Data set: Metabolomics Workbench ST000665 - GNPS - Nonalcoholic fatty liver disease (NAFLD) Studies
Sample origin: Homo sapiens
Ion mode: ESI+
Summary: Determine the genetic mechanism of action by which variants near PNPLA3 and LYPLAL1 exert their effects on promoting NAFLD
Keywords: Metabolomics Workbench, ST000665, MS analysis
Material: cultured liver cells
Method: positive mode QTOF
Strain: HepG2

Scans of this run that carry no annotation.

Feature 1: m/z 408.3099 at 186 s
81.0194(0.11)
94.0272(0.06)
108.0410(0.03)
122.0541(0.03)
136.0749(0.05)
149.0241(0.10)
150.0889(0.03)
164.1052(0.05)
178.1217(0.07)
179.1293(0.04)
192.1348(0.05)
195.1252(0.06)
206.1479(0.12)
220.1712(0.07)
221.1758(0.62)
222.1831(0.05)
236.1618(0.04)
248.1588(0.05)
249.1756(0.03)
250.1786(1.00)
266.1719(0.36)
278.2078(0.03)
362.3055(0.25)
367.2910(0.04)
391.2851(0.06)
391.3510(0.07)
406.2946(0.26)
408.3102(0.76)

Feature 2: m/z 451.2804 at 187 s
59.0635(0.63)
117.0726(0.07)
124.9973(0.06)
195.0335(0.12)
214.9538(0.02)
350.1999(0.10)
390.9597(0.10)
390.9821(0.03)
391.2527(1.00)
393.2430(0.10)
416.3130(0.14)
433.0123(0.07)
451.2800(1.00)

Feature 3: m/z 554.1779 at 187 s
73.0493(0.03)
207.0321(0.09)
223.0626(0.36)
225.0359(0.05)
245.0854(0.04)
266.9987(0.28)
281.0496(0.29)
285.0131(0.03)
297.0793(0.05)
341.0169(0.05)
341.0320(0.03)
355.0717(0.81)
369.9103(0.04)
371.1006(1.00)
429.0917(0.02)
445.1179(0.05)
494.2245(0.03)
503.1073(0.05)
519.1450(0.03)
527.3439(0.07)
537.1516(0.07)
554.1763(0.19)

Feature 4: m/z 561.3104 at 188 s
195.0365(0.03)
217.0170(1.00)
367.2822(0.18)
420.3731(0.03)
457.2905(0.04)
466.3713(0.04)
501.2492(0.04)
502.2916(0.04)
561.3051(0.27)

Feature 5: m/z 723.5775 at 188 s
367.2812(0.28)
379.2720(1.00)
389.2295(0.03)
528.3443(0.08)
529.3453(0.39)

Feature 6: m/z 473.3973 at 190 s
88.0771(0.23)
116.9649(0.12)
116.9779(0.03)
173.0803(0.04)
195.0372(1.00)
201.0464(0.09)
237.0854(0.22)
244.1904(0.02)
279.0921(0.41)
293.1998(0.11)
314.2751(0.03)
340.2855(0.26)
373.2343(0.06)
413.1917(0.13)
438.3223(0.03)
438.3510(0.10)
456.3334(0.15)
473.4020(0.16)

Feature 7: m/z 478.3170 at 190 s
55.0570(0.03)
100.1137(0.22)
116.9665(0.04)
125.0115(0.04)
193.0704(0.04)
195.0356(0.13)
281.0659(0.04)
284.3157(0.07)
284.3304(0.29)
357.2633(0.02)
358.2686(1.00)
359.2646(0.20)
374.2425(0.15)
376.2958(0.03)
418.1971(0.08)
418.2846(0.12)
418.3013(0.19)
436.1723(0.06)
443.3465(0.19)
461.3620(0.14)
478.3182(0.11)

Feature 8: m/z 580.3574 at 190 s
59.0627(0.04)
83.0877(0.03)
105.0350(0.03)
116.9622(0.04)
134.9808(0.02)
184.0681(0.05)
184.0793(0.02)
195.0351(1.00)
310.3083(0.03)
337.1810(0.05)
373.2480(0.13)
386.3805(0.03)
439.3386(0.22)
459.2227(0.06)
519.2387(0.08)
520.2568(0.27)
522.4113(0.04)
545.2558(0.04)
580.3578(0.42)

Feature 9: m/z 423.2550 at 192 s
59.0708(0.01)
62.9821(0.01)
89.0561(0.01)
121.0983(0.02)
145.1029(0.01)
149.0233(0.03)
184.0784(0.04)
195.0383(0.03)
207.0816(0.02)
221.1036(0.01)
230.7961(0.02)
247.1072(0.03)
275.1340(0.01)
323.1176(0.03)
323.2302(0.06)
341.2047(0.03)
363.2745(0.11)
363.2906(0.04)
363.3257(0.13)
388.3458(0.06)
405.2553(0.06)
423.2596(1.00)

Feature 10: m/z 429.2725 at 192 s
59.0610(0.05)
100.1103(0.03)
116.9668(0.04)
195.0360(0.28)
237.0800(0.06)
252.9631(0.02)
259.2464(0.02)
268.2658(0.11)
308.9874(0.05)
309.2537(0.05)
321.2885(0.05)
329.0142(0.09)
369.2877(0.04)
371.0536(0.70)
388.2129(1.00)
412.3321(0.08)

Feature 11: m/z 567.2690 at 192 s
148.8850(0.03)
149.0817(0.01)
195.0405(0.01)
232.9815(0.14)
233.0659(0.01)
233.0723(0.01)
250.9963(0.03)
323.2247(0.01)
360.2895(0.01)
373.1913(0.01)
373.2131(0.01)
373.2418(0.23)
391.2521(0.01)
437.3160(0.11)
471.2585(0.01)
507.2570(0.04)
507.2878(0.01)
507.3291(0.01)
509.3043(0.08)
549.3720(0.03)
567.2714(1.00)

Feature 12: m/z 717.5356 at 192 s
373.2420(1.00)
391.2523(0.04)
433.2717(0.05)
657.5147(0.29)
717.5334(0.65)

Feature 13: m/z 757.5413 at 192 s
184.0730(0.08)
218.1659(0.04)
373.2451(0.25)
375.2444(0.10)
423.2559(1.00)
563.3634(0.27)
598.4324(0.06)
598.4534(0.11)
598.4681(0.14)
598.4929(0.09)
616.4241(0.09)
616.4924(0.13)
697.3060(0.03)
698.4771(0.20)
713.4708(0.17)
739.4494(0.17)
739.4774(0.05)
739.5010(0.17)
757.5491(0.51)

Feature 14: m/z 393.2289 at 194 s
57.0722(0.04)
59.0598(0.08)
71.0893(0.14)
97.0650(0.03)
113.0534(0.04)
114.0618(0.06)
119.0878(0.04)
127.0849(0.04)
149.0255(0.61)
150.0285(0.07)
167.0374(0.02)
217.0165(0.92)
288.9190(0.12)
306.9279(0.34)
321.8959(0.16)
335.3011(0.07)
350.9852(0.03)
352.3100(1.00)
376.2513(0.31)
393.2283(0.63)

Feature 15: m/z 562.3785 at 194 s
115.0207(0.02)
122.0727(0.05)
149.0834(0.04)
154.0433(0.02)
217.0171(0.85)
218.0195(0.25)
238.9991(0.03)
263.0965(0.04)
367.2787(0.04)
367.3062(0.02)
368.2687(0.04)
368.2975(0.07)
368.3464(0.03)
427.2772(0.02)
443.2667(0.02)
449.2848(0.03)
502.2763(0.05)
503.1222(0.02)
517.3469(0.02)
517.3853(0.02)
545.3537(0.08)
562.3781(1.00)

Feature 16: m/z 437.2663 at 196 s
59.0628(0.81)
116.9620(0.02)
184.0708(0.05)
195.0367(0.14)
243.0892(0.08)
256.9619(0.16)
336.1896(0.18)
338.2019(0.48)
374.3073(0.06)
377.2353(0.32)
396.2539(0.17)
402.3423(0.15)
420.1005(0.14)
420.3478(0.03)
437.2689(1.00)

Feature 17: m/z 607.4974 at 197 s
323.2277(1.00)
341.2378(0.19)
413.2626(0.02)
547.2186(0.04)
607.4975(0.69)

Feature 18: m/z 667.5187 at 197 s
309.2101(0.19)
309.2382(0.02)
323.2255(0.55)
327.2219(0.03)
341.2378(0.13)
383.2520(0.05)
607.5001(0.44)
608.4813(0.01)
625.5030(0.03)
667.5176(1.00)

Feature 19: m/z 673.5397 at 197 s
315.2257(0.02)
328.2074(0.02)
329.2407(1.00)
367.2829(0.16)
389.2602(0.04)
479.3415(0.03)
613.5090(0.03)
631.4965(0.03)
631.5103(0.02)
673.5355(0.52)

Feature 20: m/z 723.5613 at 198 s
338.2004(0.02)
367.2799(0.21)
379.2672(1.00)
504.3625(0.03)
529.3507(0.03)
622.4709(0.05)
622.5056(0.03)
663.5048(0.06)
663.5300(0.07)
688.4788(0.02)
723.5705(0.09)

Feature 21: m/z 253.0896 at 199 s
59.0625(0.42)
88.9373(0.03)
114.9524(0.03)
116.9686(0.76)
134.9784(0.06)
152.9887(0.02)
195.0364(1.00)
253.0895(0.10)

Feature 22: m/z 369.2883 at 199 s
59.0618(0.02)
69.0755(0.01)
109.0984(0.02)
309.0791(0.01)
309.2900(0.03)
310.2843(0.11)
320.2735(0.01)
327.0733(0.01)
327.0886(0.01)
335.2888(0.02)
369.2896(1.00)

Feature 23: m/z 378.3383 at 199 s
57.0733(0.02)
71.0887(0.04)
89.0663(0.02)
100.1123(0.07)
117.9723(0.01)
133.0888(0.03)
201.0500(0.10)
238.9666(0.04)
256.9507(0.03)
256.9647(0.06)
257.9632(0.09)
279.0917(0.66)
297.0150(0.04)
361.3233(0.05)
378.3358(1.00)

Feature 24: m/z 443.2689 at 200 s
309.2119(0.16)
309.2363(0.02)
323.2267(1.00)
327.2277(0.04)
341.2362(0.22)
383.2449(0.22)
383.2874(0.02)
443.2653(0.36)

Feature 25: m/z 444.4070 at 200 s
59.0626(1.00)
100.1121(0.08)
310.2145(0.04)
311.2994(0.05)
323.2296(0.06)
324.2285(0.27)
328.2289(0.02)
341.2343(0.03)
342.2414(0.05)
384.2530(0.11)

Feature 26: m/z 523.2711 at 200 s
116.9688(0.03)
184.0729(0.26)
195.0396(0.29)
217.0164(0.23)
239.0002(1.00)
323.2266(0.05)
329.2390(0.20)
361.2562(0.14)
364.2184(0.06)
403.1936(0.09)
403.2220(0.03)
463.2962(0.10)
463.3135(0.30)
506.3961(0.03)
523.2773(0.85)

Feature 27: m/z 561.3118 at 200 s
195.0316(0.04)
217.0182(1.00)
313.2666(0.02)
367.2672(0.03)
367.2865(0.09)
501.2910(0.06)
559.5012(0.02)

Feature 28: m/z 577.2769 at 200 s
146.8732(0.02)
195.0355(0.07)
217.0166(0.07)
232.9813(0.17)
250.9886(0.04)
293.0042(0.07)
517.2114(0.03)
517.2555(1.00)
517.3243(0.03)
518.2733(0.02)
535.2773(0.03)
577.2723(0.10)

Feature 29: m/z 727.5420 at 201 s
309.2139(0.17)
323.2280(0.24)
341.2350(0.04)
367.2865(0.09)
383.2495(0.11)
417.1433(0.09)
441.9817(0.03)
442.9815(0.02)
443.2668(0.27)
607.4745(0.10)
607.4972(0.22)
667.5252(1.00)
727.5435(0.31)

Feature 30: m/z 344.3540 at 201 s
57.0714(0.01)
88.0760(0.01)
98.9844(0.01)
102.0932(0.01)
116.1051(0.01)
152.0624(0.01)
153.0766(0.01)
168.0535(0.01)
215.0261(0.02)
228.0946(0.01)
229.0964(0.01)
233.0403(0.01)
251.0483(0.01)
286.3158(0.01)
300.3323(0.01)
326.3454(0.12)
327.0790(0.25)
327.1950(0.01)
327.2107(0.01)
344.3532(1.00)

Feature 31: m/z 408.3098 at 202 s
81.0191(0.14)
94.0271(0.06)
108.0431(0.02)
136.0444(0.03)
136.0736(0.03)
149.0234(0.07)
150.0889(0.06)
164.1048(0.07)
178.1209(0.09)
192.1354(0.06)
206.1524(0.09)
220.1671(0.08)
221.1756(0.79)
222.1828(0.05)
236.1630(0.04)
248.1637(0.04)
249.1680(0.04)
250.1785(1.00)
266.1734(0.23)
294.1684(0.05)
334.3086(0.03)
349.2424(0.35)
362.3048(0.19)
367.2147(0.06)
367.2526(0.06)
391.2844(0.03)
408.3061(0.64)

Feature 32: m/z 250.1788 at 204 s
101.0582(0.02)
204.1966(0.12)
233.1423(0.11)
233.1790(0.05)
250.1776(1.00)

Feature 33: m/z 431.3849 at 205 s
59.0664(0.04)
116.9655(0.19)
134.9797(0.09)
152.9866(0.04)
195.0356(0.94)
228.1930(0.03)
237.0839(1.00)
237.1075(0.03)
312.2967(0.03)
333.2586(0.03)
333.2792(0.03)
349.2433(0.21)
367.2574(0.04)
371.2339(0.17)
373.2250(0.06)
431.3900(0.24)

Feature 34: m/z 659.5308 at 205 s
349.2421(1.00)
367.2520(0.17)
659.5289(0.70)

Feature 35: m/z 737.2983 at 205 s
148.8879(0.02)
232.9850(0.05)
324.9028(0.10)
342.9190(0.04)
349.2487(0.02)
427.0122(0.89)
427.2230(0.06)
445.0018(0.03)
445.0270(0.13)
532.2153(0.02)
543.2701(0.05)
554.4564(0.04)
734.9550(0.04)
737.3022(1.00)

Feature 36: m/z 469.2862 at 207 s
349.2422(1.00)
350.2473(0.02)
367.2510(0.14)
409.2643(0.13)

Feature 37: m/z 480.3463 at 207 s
155.0093(0.03)
170.0245(0.04)
193.0880(0.02)
207.0331(0.05)
214.1299(0.02)
223.0600(0.08)
223.0756(0.01)
281.0527(0.11)
286.3074(0.02)
297.0829(0.05)
308.3326(0.35)
326.3392(0.12)
339.2897(0.11)
349.2300(0.03)
349.2478(0.07)
355.0699(0.05)
367.2410(0.02)
371.0976(0.08)
372.9605(0.03)
406.2982(0.02)
417.3476(0.02)
439.3137(0.15)
439.3453(0.04)
445.3651(0.04)
462.3315(0.18)
463.1258(0.04)
463.1783(0.04)
480.3476(1.00)

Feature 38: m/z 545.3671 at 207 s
116.9662(0.23)
116.9851(0.03)
122.0724(0.09)
123.0787(0.02)
146.9806(0.04)
177.0238(0.17)
184.0686(0.05)
195.0363(1.00)
218.0448(0.06)
232.9786(0.11)
233.9844(0.05)
235.0779(0.98)
385.2060(0.04)
485.2495(0.10)
485.2764(0.04)
487.3158(1.00)
487.3407(0.07)
489.3266(0.04)
543.5897(0.09)

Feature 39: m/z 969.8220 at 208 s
349.2409(0.40)
367.2536(0.10)
659.5277(1.00)
969.8084(0.23)

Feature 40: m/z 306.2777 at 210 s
69.0368(0.01)
73.0675(0.01)
107.0719(0.01)
111.0926(0.01)
112.0900(0.01)
113.0600(0.22)
114.0656(0.02)
115.0656(0.03)
123.1242(0.01)
145.1220(0.01)
171.1370(0.01)
203.1427(0.03)
219.1702(0.02)
227.1983(0.01)
229.1254(0.01)
230.1103(0.01)
271.1056(0.01)
289.1368(0.10)
289.1844(0.01)
289.2247(0.02)
289.2727(0.01)
306.2763(1.00)

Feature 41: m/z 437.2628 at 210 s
59.0627(0.38)
116.9694(0.03)
149.0282(0.03)
184.0686(0.04)
195.0359(0.09)
243.0709(0.03)
243.1164(0.03)
256.9657(0.27)
323.1145(0.05)
336.1885(0.09)
349.2446(0.02)
355.2607(0.89)
376.9902(0.06)
377.0684(0.03)
402.2850(0.03)
402.3592(0.04)
419.3490(0.04)
437.2625(1.00)

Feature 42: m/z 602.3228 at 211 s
116.9672(0.13)
195.0351(1.00)
217.0216(0.03)
232.9789(0.06)
383.2806(0.02)
399.2624(0.04)
408.2981(0.24)
408.3548(0.03)
457.2017(0.03)
457.2502(0.04)
542.1989(0.10)
542.2632(0.03)
542.2908(0.03)
542.3204(0.05)
543.2703(0.49)
544.2588(0.02)
544.2828(0.06)
567.4257(0.03)
585.3787(0.02)
602.3210(0.41)

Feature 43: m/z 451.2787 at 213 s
59.0620(0.46)
116.9715(0.14)
134.9762(0.15)
195.0378(0.88)
196.0391(0.12)
256.2984(0.11)
257.3042(0.16)
349.2352(0.33)
349.2660(0.09)
350.2449(1.00)
368.2610(0.05)
391.0622(0.07)
416.3598(0.07)

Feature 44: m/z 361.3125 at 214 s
91.0552(0.05)
116.9696(0.33)
121.1055(0.06)
163.0739(0.55)
164.0820(0.48)
195.0331(0.34)
217.0219(1.00)
233.2298(0.23)
240.9803(0.47)
258.9967(0.32)
268.3084(0.49)
301.0434(0.44)
315.2659(0.36)
343.2051(0.09)
343.2875(0.47)
343.3267(0.37)

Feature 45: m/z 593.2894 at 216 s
116.9667(0.01)
133.0851(0.01)
177.1130(0.02)
195.0372(0.01)
232.9833(0.03)
397.9805(0.02)
399.2576(0.44)
399.3521(0.01)
450.2784(0.01)
533.2214(0.02)
533.3054(0.01)
533.3362(0.01)
584.9279(0.06)
593.2881(1.00)

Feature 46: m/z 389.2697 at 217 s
116.9682(0.31)
134.9789(0.04)
149.0235(0.07)
195.0366(1.00)
371.0555(0.18)

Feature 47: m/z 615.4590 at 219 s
59.0625(0.02)
89.0603(0.04)
133.0855(0.05)
177.1132(0.04)
195.0331(0.04)
217.0139(0.01)
217.0232(0.01)
256.2992(0.03)
257.3016(0.02)
265.1676(0.02)
309.1914(0.01)
341.3288(0.01)
385.3705(0.01)
415.2496(0.03)
416.2557(0.02)
421.2354(0.03)
421.3385(0.03)
480.8101(0.03)
495.2018(0.02)
495.2276(0.06)
555.2451(0.07)
557.4050(0.01)
564.3557(0.03)
580.1241(0.04)
598.4155(0.03)
598.4768(0.01)
606.9397(0.15)
615.4576(1.00)

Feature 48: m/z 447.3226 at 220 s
59.0624(0.27)
116.9672(0.16)
134.9770(0.03)
195.0356(1.00)
253.0895(0.60)
371.0544(0.15)
387.2598(0.19)
389.0673(0.12)
429.0907(0.03)
429.3718(0.03)
447.3246(0.20)

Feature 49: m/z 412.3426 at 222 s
83.0860(0.04)
100.1124(0.42)
148.8893(0.03)
149.0259(0.08)
150.0235(0.02)
195.0324(0.03)
217.0175(0.90)
218.0215(1.00)
232.9850(0.26)
250.9901(0.04)
293.0039(0.17)
293.0304(0.03)
293.1854(0.02)
352.0430(0.08)
395.2347(0.07)
395.3557(0.02)
395.3848(0.08)

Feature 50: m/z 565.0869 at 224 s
116.9677(0.03)
195.0359(0.24)
268.9535(0.04)
310.9938(0.06)
329.0117(0.11)
371.0548(1.00)
530.2944(0.03)

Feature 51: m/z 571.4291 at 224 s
116.9681(0.11)
133.0872(0.03)
177.1117(0.03)
195.0356(1.00)
235.0773(0.04)
372.2278(0.02)
377.2663(0.03)
446.0099(0.03)
513.3319(0.02)
562.9219(0.06)
571.4361(0.34)
